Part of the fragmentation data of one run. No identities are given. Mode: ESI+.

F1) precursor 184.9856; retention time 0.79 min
data <- data.frame(m_z = c(90.1251, 97.9729, 97.9886, 98.9712, 99.9726, 101.9484, 114.9686, 116.9684, 118.9702, 128.9494, 142.9655, 143.9576, 143.9953, 144.9215, 151.9897, 155.0716, 162.0096, 166.0669, 169.9712, 175.0791, 179.9878, 181.9482),
  intensity = c(36, 58, 46, 46, 42, 32, 33, 40, 42, 36, 31, 63, 100, 35, 43, 46, 87, 45, 32, 54, 56, 45))

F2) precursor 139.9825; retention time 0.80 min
data <- data.frame(m_z = c(80.9436, 82.0256, 98.9566, 98.9853, 99.9510, 109.0378, 115.9645, 116.9681, 118.9856, 121.9710, 126.9648, 134.9766, 139.9822),
  intensity = c(8, 14, 11, 7, 8, 13, 9, 38, 11, 13, 7, 8, 100))

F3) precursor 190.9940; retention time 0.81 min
data <- data.frame(m_z = c(84.9580, 100.9533, 116.9665, 125.9650, 125.9890, 126.9599, 130.0862, 136.9565, 139.9866, 140.9854, 141.9786, 146.9948, 147.0936, 149.9697, 150.9697, 154.9680, 166.9814, 167.9455, 167.9780, 168.9803, 185.9882, 190.9925),
  intensity = c(10, 15, 25, 15, 14, 11, 12, 12, 13, 11, 13, 11, 11, 28, 22, 10, 17, 19, 100, 22, 12, 11))

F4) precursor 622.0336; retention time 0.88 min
data <- data.frame(m_z = c(188.0103, 206.9706, 224.1635, 228.9094, 244.9274, 251.9468, 252.9292, 288.0046, 290.9268, 303.1699, 311.8052, 314.2182, 333.0002, 373.9700, 375.9681, 393.9672, 395.9570, 413.9761, 455.9723, 464.3441, 503.4170, 505.8868),
  intensity = c(62, 66, 99, 64, 52, 51, 67, 71, 55, 66, 67, 79, 55, 55, 55, 64, 51, 100, 75, 74, 68, 88))

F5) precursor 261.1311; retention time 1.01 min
data <- data.frame(m_z = c(113.0559, 116.9748, 133.0751, 144.0017, 144.9407, 162.0030, 165.9901, 182.0824, 203.0354, 218.9377, 220.9693, 221.0432, 222.0012, 222.0316, 222.0642, 223.9346, 225.1919, 242.8103, 261.1307),
  intensity = c(19, 14, 2, 18, 9, 19, 22, 2, 18, 21, 12, 13, 14, 12, 15, 10, 17, 20, 100))

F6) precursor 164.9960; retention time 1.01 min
data <- data.frame(m_z = c(119.1047, 123.9682, 124.0878, 140.9827, 141.0016, 141.9736, 142.9862, 144.9814, 148.0158),
  intensity = c(32, 50, 100, 67, 81, 69, 65, 96, 56))

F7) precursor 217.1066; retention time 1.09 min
data <- data.frame(m_z = c(80.9454, 84.9524, 87.9564, 95.0879, 97.9908, 101.0611, 115.9751, 131.9721, 143.9922, 156.0116, 165.1870, 166.8881, 187.9645, 194.9488, 199.9553, 200.9405, 201.1830, 206.2539, 217.1062),
  intensity = c(57, 21, 44, 23, 33, 39, 42, 37, 43, 30, 4, 60, 79, 61, 44, 25, 38, 4, 100))

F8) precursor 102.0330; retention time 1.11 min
data <- data.frame(m_z = c(79.0152, 80.0161, 82.0186, 84.9580, 88.0218, 88.0515, 88.0814, 88.1112, 97.0274, 100.0264),
  intensity = c(100, 20, 25, 24, 57, 4, 5, 9, 50, 24))

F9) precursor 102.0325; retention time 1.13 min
data <- data.frame(m_z = c(78.9966, 79.0166, 84.9596, 88.0244, 91.0228, 97.0291, 97.9926),
  intensity = c(33, 100, 19, 100, 30, 78, 28))

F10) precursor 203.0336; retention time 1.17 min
data <- data.frame(m_z = c(84.9595, 106.9938, 115.9984, 116.9822, 119.9632, 139.9845, 143.9964, 160.9443, 160.9644, 162.0102, 163.0044, 163.9471, 164.0107, 164.0285, 179.0127, 179.9769, 180.0143, 185.0452, 197.0221),
  intensity = c(38, 30, 51, 42, 54, 49, 49, 31, 52, 100, 51, 50, 47, 15, 39, 52, 28, 43, 31))

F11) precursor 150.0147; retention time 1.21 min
data <- data.frame(m_z = c(87.0394, 88.0122, 110.0113, 116.9640, 122.9652, 128.0185, 132.0043, 132.0266, 133.8284, 146.0365, 150.0172),
  intensity = c(44, 39, 47, 49, 36, 52, 29, 46, 28, 41, 100))

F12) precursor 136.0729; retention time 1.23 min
data <- data.frame(m_z = c(107.0474, 116.0328, 116.9727, 120.9978, 121.0131, 136.0769),
  intensity = c(63, 53, 76, 66, 51, 100))

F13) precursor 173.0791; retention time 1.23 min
data <- data.frame(m_z = c(84.9560, 112.0729, 112.1129, 114.0909, 116.9684, 123.0314, 125.9842, 150.0182, 150.0450, 154.9677, 163.0041, 173.0774),
  intensity = c(27, 39, 39, 33, 32, 34, 19, 91, 31, 23, 9, 100))

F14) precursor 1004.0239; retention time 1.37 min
data <- data.frame(m_z = c(125.0310, 410.3729, 488.8274, 519.5059, 545.5222, 603.2255, 621.8990, 665.8489, 679.9489, 777.7152, 784.7225, 791.0175, 816.8292, 857.6420, 907.0922, 921.9911, 943.8216, 943.9868, 945.0050, 945.0742, 945.9789, 946.0217),
  intensity = c(22, 21, 23, 27, 24, 27, 35, 22, 18, 17, 16, 23, 18, 21, 16, 20, 27, 100, 67, 16, 23, 18))

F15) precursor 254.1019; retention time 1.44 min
data <- data.frame(m_z = c(88.0460, 119.9963, 125.1334, 144.1713, 154.0906, 162.0059, 163.1517, 168.9519, 172.0962, 173.1460, 188.9745, 202.9127, 213.0013, 215.0052, 219.2149, 232.0281, 232.9983, 234.9354, 235.9666, 237.1388, 239.1494, 254.1024),
  intensity = c(19, 28, 27, 18, 22, 21, 21, 28, 100, 37, 18, 31, 26, 18, 37, 30, 26, 25, 23, 29, 40, 53))

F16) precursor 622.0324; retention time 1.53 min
data <- data.frame(m_z = c(228.9098, 246.9232, 246.9826, 248.9205, 265.9494, 271.9553, 287.9509, 289.9544, 311.9497, 336.9416, 364.8305, 414.9685, 455.3576, 456.1981, 476.0147, 501.1765, 531.4869, 540.0127, 558.0092, 560.6941, 603.9524, 622.0317),
  intensity = c(18, 15, 12, 22, 17, 13, 15, 18, 25, 12, 15, 14, 16, 20, 12, 12, 13, 18, 16, 17, 18, 100))

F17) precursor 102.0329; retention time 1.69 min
data <- data.frame(m_z = c(79.0166, 79.9787, 84.9633, 88.0219, 88.1000, 90.0213, 97.0275, 99.9548, 100.0303),
  intensity = c(83, 7, 20, 100, 4, 15, 90, 4, 19))

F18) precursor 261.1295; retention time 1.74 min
data <- data.frame(m_z = c(101.0547, 103.0430, 108.0408, 112.0725, 117.0024, 143.9939, 152.9836, 159.9669, 162.0126, 162.9706, 177.9737, 178.9936, 180.0245, 192.0222, 203.0381, 203.9948, 218.0172, 221.0454, 222.0042, 239.0261, 247.9419, 261.1285),
  intensity = c(16, 14, 12, 22, 21, 13, 14, 15, 25, 11, 19, 18, 28, 14, 25, 12, 14, 15, 13, 19, 24, 100))

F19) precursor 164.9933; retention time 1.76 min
data <- data.frame(m_z = c(106.0263, 114.0151, 123.0926, 124.0855, 125.0948, 125.9836, 131.0798, 140.9821, 141.9730, 146.9384, 149.9761, 151.0347, 151.9744, 152.0725, 159.9943),
  intensity = c(55, 40, 25, 100, 52, 33, 47, 25, 32, 62, 52, 28, 28, 13, 39))

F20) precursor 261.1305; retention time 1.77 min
data <- data.frame(m_z = c(90.9571, 155.0116, 160.9866, 162.0106, 162.9958, 172.9932, 176.0030, 178.9297, 178.9749, 179.9230, 180.0110, 203.0274, 203.9890, 204.0657, 213.9643, 219.9323, 222.0426, 233.0332, 238.0403, 238.1753, 238.9338, 261.1300),
  intensity = c(20, 14, 19, 16, 10, 8, 14, 13, 19, 15, 14, 13, 13, 4, 22, 11, 10, 20, 14, 2, 13, 100))

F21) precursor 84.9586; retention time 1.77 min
data <- data.frame(m_z = c(84.0454, 84.9582),
  intensity = c(51, 100))

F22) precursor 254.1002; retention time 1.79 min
data <- data.frame(m_z = c(96.9991, 98.0003, 134.9645, 158.0241, 164.9668, 170.0254, 172.0973, 174.0596, 177.0257, 178.8849, 189.1652, 194.0805, 201.9106, 208.9747, 209.9415, 214.9810, 219.2081, 239.1434, 248.9075, 254.0973),
  intensity = c(4, 16, 42, 29, 4, 25, 100, 4, 39, 23, 26, 30, 35, 31, 40, 17, 8, 23, 25, 88))

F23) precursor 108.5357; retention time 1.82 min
data <- data.frame(m_z = c(87.0003, 96.0107, 99.9744, 106.0354),
  intensity = c(27, 81, 31, 100))

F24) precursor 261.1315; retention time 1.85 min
data <- data.frame(m_z = c(144.0207, 193.0022, 201.0503, 202.8699, 203.0284, 203.0597, 203.2013, 220.9488, 221.0375, 222.0081, 233.1709, 234.0582, 238.9410, 239.9193, 242.1448, 250.9101, 261.1302),
  intensity = c(31, 33, 30, 32, 29, 22, 11, 7, 20, 24, 25, 19, 45, 28, 34, 23, 100))

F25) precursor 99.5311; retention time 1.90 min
data <- data.frame(m_z = c(87.0022, 88.0220, 90.9463, 96.0065, 97.0276),
  intensity = c(37, 51, 27, 32, 100))

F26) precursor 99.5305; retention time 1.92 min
data <- data.frame(m_z = c(79.0168, 80.9434, 82.0130, 86.0147, 87.9991, 88.0228, 96.0108, 97.0109, 97.0272, 98.0220),
  intensity = c(35, 23, 36, 21, 28, 44, 30, 37, 100, 32))

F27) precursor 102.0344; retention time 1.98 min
data <- data.frame(m_z = c(78.9733, 79.0169, 84.9566, 87.8684, 88.0223, 89.0239, 91.0255, 97.0271, 100.0001, 100.0339),
  intensity = c(9, 100, 28, 28, 76, 14, 28, 74, 26, 4))

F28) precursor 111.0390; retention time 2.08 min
data <- data.frame(m_z = c(79.0178, 82.9992, 87.0030, 87.9824, 88.0029, 88.0221, 89.0018, 95.8668, 96.0129, 97.0071, 97.0279, 99.0108, 99.9448, 108.0206, 109.0417),
  intensity = c(55, 36, 96, 4, 39, 37, 64, 36, 47, 59, 50, 100, 9, 30, 55))

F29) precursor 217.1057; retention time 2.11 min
data <- data.frame(m_z = c(144.9908, 147.9940, 154.9848, 171.9990, 172.0981, 174.9633, 175.9588, 176.9677, 192.9578, 194.9431, 194.9736, 195.0625, 205.0019, 215.1066, 217.1034),
  intensity = c(18, 21, 15, 12, 19, 15, 16, 26, 15, 12, 12, 16, 2, 20, 100))

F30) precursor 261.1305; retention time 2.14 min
data <- data.frame(m_z = c(136.9280, 143.9941, 145.9283, 160.9889, 162.0128, 162.9987, 196.9438, 200.1993, 203.0341, 204.0264, 221.0399, 221.9572, 237.9764, 241.9617, 259.0237, 261.1341),
  intensity = c(39, 49, 4, 34, 90, 38, 50, 32, 89, 39, 49, 24, 38, 64, 21, 100))

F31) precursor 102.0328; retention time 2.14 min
data <- data.frame(m_z = c(78.9876, 79.0157, 88.0209, 91.0275, 97.0294),
  intensity = c(20, 45, 100, 26, 63))

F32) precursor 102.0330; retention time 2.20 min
data <- data.frame(m_z = c(79.0166, 82.0238, 84.9572, 88.0227, 89.0185, 89.0561, 91.0257, 92.0319, 93.8894, 97.0279, 98.0260, 100.0322),
  intensity = c(24, 22, 33, 100, 25, 8, 23, 14, 9, 43, 21, 45))

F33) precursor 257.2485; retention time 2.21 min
data <- data.frame(m_z = c(89.0579, 93.0705, 99.0463, 103.0816, 131.1053, 143.9942, 167.0778, 169.0987, 175.9587, 194.9680, 199.0899, 209.9964, 216.9680, 233.0370, 239.0250, 239.1478, 240.1500, 241.7455, 243.9981, 244.8995, 251.9469, 255.0015),
  intensity = c(85, 61, 36, 46, 58, 35, 46, 7, 59, 59, 46, 14, 49, 42, 74, 100, 65, 50, 72, 59, 82, 86))

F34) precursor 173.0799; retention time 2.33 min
data <- data.frame(m_z = c(87.0505, 88.0103, 111.0396, 132.0015, 133.9250, 144.9573, 149.9645, 149.9912, 150.0144, 150.9717, 151.0181, 154.9700, 162.0181, 171.0303, 173.0771),
  intensity = c(35, 12, 7, 40, 19, 8, 41, 21, 25, 37, 29, 25, 27, 17, 100))

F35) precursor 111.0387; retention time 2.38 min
data <- data.frame(m_z = c(79.0178, 87.0040, 88.0227, 88.0925, 90.9443, 97.0276, 98.0163, 99.0137, 99.9329, 100.0264, 109.0127, 109.0417),
  intensity = c(38, 75, 88, 10, 49, 100, 65, 67, 7, 55, 46, 59))

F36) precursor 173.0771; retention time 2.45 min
data <- data.frame(m_z = c(84.9596, 108.0536, 122.0168, 132.0062, 144.0206, 144.9598, 144.9981, 149.9402, 151.0158, 155.9642, 171.0668, 173.0780),
  intensity = c(38, 36, 44, 36, 22, 41, 64, 15, 47, 43, 44, 100))

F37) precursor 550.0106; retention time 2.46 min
data <- data.frame(m_z = c(95.0162, 113.9605, 115.9606, 174.0995, 177.9798, 184.9835, 206.0683, 274.9145, 367.9363, 376.3587, 382.8314, 419.9736, 468.8333, 472.5168, 510.0107, 519.0155, 526.9919, 527.9933, 531.0202, 531.5059, 545.9587, 547.3486),
  intensity = c(40, 39, 71, 33, 35, 34, 43, 47, 41, 38, 42, 33, 46, 40, 36, 100, 70, 40, 38, 43, 43, 35))

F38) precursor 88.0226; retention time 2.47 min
data <- data.frame(m_z = c(85.5178, 88.0217),
  intensity = c(82, 100))

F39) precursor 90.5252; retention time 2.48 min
data <- data.frame(m_z = c(79.0161, 87.0080, 87.4202, 88.0224, 88.5260, 90.5252),
  intensity = c(100, 23, 10, 42, 32, 25))

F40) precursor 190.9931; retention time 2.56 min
data <- data.frame(m_z = c(87.0429, 98.9565, 104.9818, 105.9719, 108.9399, 116.9640, 119.0503, 121.9706, 122.9806, 125.9863, 131.0916, 140.9873, 148.9703, 149.9425, 149.9634, 157.0485, 167.9779, 168.9772, 169.9774, 175.1000, 176.0089, 179.0579),
  intensity = c(14, 14, 10, 19, 12, 10, 14, 13, 10, 10, 14, 14, 11, 11, 52, 16, 100, 14, 11, 11, 13, 14))

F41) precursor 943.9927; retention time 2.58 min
data <- data.frame(m_z = c(91.9957, 194.9513, 223.0844, 341.8603, 615.8535, 634.9053, 636.9659, 639.7035, 640.8958, 647.3394, 651.9000, 689.6136, 730.1865, 740.0565, 744.6067, 757.7607, 802.7791, 809.7794, 823.6714, 846.9079, 862.8530, 943.9838),
  intensity = c(10, 21, 10, 25, 21, 16, 15, 17, 23, 28, 18, 21, 17, 14, 14, 14, 11, 14, 13, 11, 15, 100))

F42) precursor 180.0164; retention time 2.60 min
data <- data.frame(m_z = c(81.0686, 95.9825, 139.0486, 139.9621, 139.9856, 144.0013, 149.9935, 154.0258, 157.9922, 158.0316, 158.9727, 162.0002, 163.0013, 163.0394, 167.9449, 176.9648),
  intensity = c(48, 49, 10, 42, 92, 25, 56, 52, 100, 8, 28, 47, 27, 42, 29, 46))

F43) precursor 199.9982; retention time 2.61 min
data <- data.frame(m_z = c(115.9780, 131.9740, 133.9893, 140.9565, 142.0942, 142.9772, 158.9652, 159.9724, 160.9769, 172.0953, 177.9633, 177.9807, 181.9640, 182.9900, 186.1149, 191.8324, 199.9997),
  intensity = c(68, 53, 55, 56, 26, 60, 65, 86, 57, 12, 100, 92, 49, 52, 60, 53, 43))

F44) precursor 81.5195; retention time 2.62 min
data <- data.frame(m_z = c(79.0164),
  intensity = c(100))

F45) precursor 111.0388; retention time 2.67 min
data <- data.frame(m_z = c(79.0159, 87.0048, 88.0220, 90.8607, 94.8590, 96.0079, 97.0288, 99.0137, 99.0304, 99.0957, 100.0341, 101.0568, 104.9797, 109.0273, 109.0436, 111.0395),
  intensity = c(36, 92, 100, 15, 29, 40, 52, 71, 31, 16, 25, 14, 19, 37, 34, 34))

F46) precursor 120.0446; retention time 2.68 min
data <- data.frame(m_z = c(79.0194, 85.0017, 88.0196, 96.0088, 97.0255, 98.0279, 98.9849, 102.9787, 106.0355, 107.8964, 109.0353, 116.0047, 116.9725),
  intensity = c(49, 37, 40, 49, 100, 48, 22, 39, 32, 4, 31, 35, 35))

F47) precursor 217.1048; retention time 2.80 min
data <- data.frame(m_z = c(97.9867, 129.9764, 130.9438, 143.9920, 155.1781, 157.0461, 173.0070, 174.9397, 177.9796, 181.0296, 193.0021, 193.9479, 194.9376, 195.0487, 201.0079, 204.9792, 212.9457, 215.0834, 217.1060),
  intensity = c(18, 24, 21, 18, 7, 17, 15, 22, 14, 14, 27, 13, 16, 24, 13, 15, 16, 8, 100))

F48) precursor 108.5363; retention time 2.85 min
data <- data.frame(m_z = c(87.0023, 98.0102, 99.9487, 101.0769),
  intensity = c(100, 18, 30, 25))

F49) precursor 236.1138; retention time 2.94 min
data <- data.frame(m_z = c(99.0462, 116.0090, 118.0588, 133.0611, 134.9230, 139.9809, 141.9946, 146.9604, 147.9551, 153.8112, 159.0670, 160.0701, 163.0343, 175.0893, 177.9607, 195.0456, 196.2135, 196.9438, 208.9632, 213.9765, 214.9781, 218.9668),
  intensity = c(36, 14, 43, 29, 41, 35, 36, 32, 37, 40, 100, 46, 28, 29, 35, 46, 39, 23, 27, 36, 39, 39))

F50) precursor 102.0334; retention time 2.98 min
data <- data.frame(m_z = c(79.0168, 84.9559, 88.0221, 88.0588, 89.0223, 89.9551, 91.0237, 91.9956, 97.0294, 100.0321, 100.0978),
  intensity = c(77, 18, 100, 3, 19, 3, 11, 12, 45, 17, 2))

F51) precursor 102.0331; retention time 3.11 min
data <- data.frame(m_z = c(79.0170, 79.0409, 84.9589, 88.0229, 91.0241, 91.1038, 94.8961, 97.0279, 99.8715, 100.0544),
  intensity = c(55, 6, 14, 45, 19, 3, 13, 100, 5, 23))

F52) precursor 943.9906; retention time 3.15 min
data <- data.frame(m_z = c(143.0487, 153.0258, 210.0599, 264.8901, 273.1039, 430.8600, 476.9128, 508.7489, 617.6609, 722.3161, 728.9249, 731.7995, 739.0188, 739.2079, 789.9929, 791.0885, 841.8071, 843.6425, 856.6449, 885.1058, 910.5127, 943.9914),
  intensity = c(20, 16, 25, 15, 25, 14, 18, 14, 17, 14, 17, 16, 21, 14, 19, 17, 17, 13, 13, 13, 15, 100))

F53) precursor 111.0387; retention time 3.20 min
data <- data.frame(m_z = c(79.0157, 87.0029, 88.0214, 90.0173, 90.8985, 96.0068, 97.0049, 97.0270, 99.0145, 100.0082, 106.0293, 108.0162, 111.0353),
  intensity = c(49, 100, 32, 36, 19, 94, 45, 97, 39, 49, 50, 42, 48))

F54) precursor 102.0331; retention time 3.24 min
data <- data.frame(m_z = c(78.8868, 78.9610, 79.0171, 79.0723, 84.9582, 88.0221, 88.9677, 91.0255, 97.0269),
  intensity = c(17, 18, 71, 9, 25, 100, 5, 2, 43))

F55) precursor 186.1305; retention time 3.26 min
data <- data.frame(m_z = c(84.9577, 97.9885, 99.0621, 109.0250, 118.9397, 125.9863, 128.0162, 128.0982, 143.9972, 144.9860, 145.1009, 150.9912, 158.0667, 161.9623, 162.0092, 163.1156, 165.1176, 167.0418, 168.1486, 180.0143, 182.1295, 186.1340),
  intensity = c(17, 15, 14, 19, 20, 18, 18, 18, 42, 18, 18, 22, 18, 17, 20, 100, 15, 14, 28, 13, 13, 13))

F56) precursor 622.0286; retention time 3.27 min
data <- data.frame(m_z = c(173.1167, 179.1084, 186.1096, 205.9822, 227.9256, 245.9367, 247.9268, 271.9320, 271.9582, 275.0522, 290.9171, 307.9521, 311.9493, 419.7159, 460.7994, 477.9941, 519.9941, 535.7989, 540.0111, 540.8176, 574.7721, 622.0236),
  intensity = c(34, 35, 25, 36, 38, 21, 26, 25, 34, 26, 28, 24, 27, 21, 22, 26, 22, 22, 39, 27, 31, 100))

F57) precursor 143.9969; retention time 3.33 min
data <- data.frame(m_z = c(83.0064, 84.9589, 85.0312, 104.0132, 115.9964, 120.9781, 121.9678, 122.0186, 125.9875, 139.9789, 143.9945),
  intensity = c(13, 41, 22, 36, 29, 6, 49, 55, 100, 26, 28))

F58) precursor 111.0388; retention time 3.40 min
data <- data.frame(m_z = c(79.0182, 82.0006, 87.0031, 88.0235, 88.0615, 96.0111, 97.0273, 97.0855, 99.0140),
  intensity = c(44, 20, 58, 100, 12, 57, 61, 16, 95))

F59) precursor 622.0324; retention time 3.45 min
data <- data.frame(m_z = c(83.0208, 172.0954, 215.0162, 229.9214, 279.8642, 289.9413, 349.9632, 430.7319, 443.8360, 468.4620, 477.9883, 529.1605, 532.9036, 535.5413, 539.9937, 548.9160, 551.7657, 557.7925, 558.0079, 560.7123, 620.1880, 622.0268),
  intensity = c(23, 16, 19, 18, 16, 18, 20, 17, 16, 25, 18, 19, 17, 23, 27, 22, 17, 17, 19, 16, 17, 100))

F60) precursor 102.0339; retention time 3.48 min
data <- data.frame(m_z = c(79.0170, 82.0149, 87.0116, 88.0223, 88.0831, 91.0030, 97.0262, 99.9547, 100.0303),
  intensity = c(41, 3, 7, 100, 4, 12, 25, 5, 3))

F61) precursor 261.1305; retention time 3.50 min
data <- data.frame(m_z = c(83.0208, 98.0279, 143.9941, 162.0044, 163.1994, 164.1838, 176.9622, 178.9514, 178.9966, 186.1096, 190.9853, 195.9491, 200.1066, 203.0365, 203.9867, 219.9594, 230.0871, 237.9642, 238.9067, 238.9313, 240.9084, 245.1203),
  intensity = c(90, 59, 69, 95, 100, 40, 60, 69, 71, 60, 78, 41, 78, 41, 83, 71, 36, 55, 67, 66, 90, 76))

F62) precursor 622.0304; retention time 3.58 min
data <- data.frame(m_z = c(186.1100, 214.9320, 222.9689, 248.1777, 287.9512, 334.8757, 339.0911, 351.9662, 361.8217, 361.8860, 426.0579, 431.3765, 476.8525, 484.9619, 506.0444, 540.0081, 550.4971, 553.5474, 576.9631, 579.8320, 620.3624, 622.0308),
  intensity = c(21, 18, 27, 28, 20, 17, 18, 20, 23, 17, 24, 19, 18, 17, 22, 36, 23, 23, 17, 21, 18, 100))

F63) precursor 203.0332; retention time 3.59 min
data <- data.frame(m_z = c(98.9831, 107.8904, 116.0027, 130.0829, 143.9952, 144.1017, 144.8114, 144.9957, 149.9645, 157.0262, 161.1008, 162.0079, 170.0153, 180.0171, 180.9920, 185.1184, 186.0745, 187.1310, 191.0322, 200.0112, 203.0340),
  intensity = c(29, 89, 48, 50, 75, 41, 13, 100, 41, 47, 48, 89, 78, 36, 28, 30, 33, 33, 41, 39, 27))

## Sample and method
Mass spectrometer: maXis
Sample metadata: method: C18 reversed-phase, positive mode, maXis; run type: blank
Study: Skin of the Hadza - C18-LC-MS/MS Positive Polarity
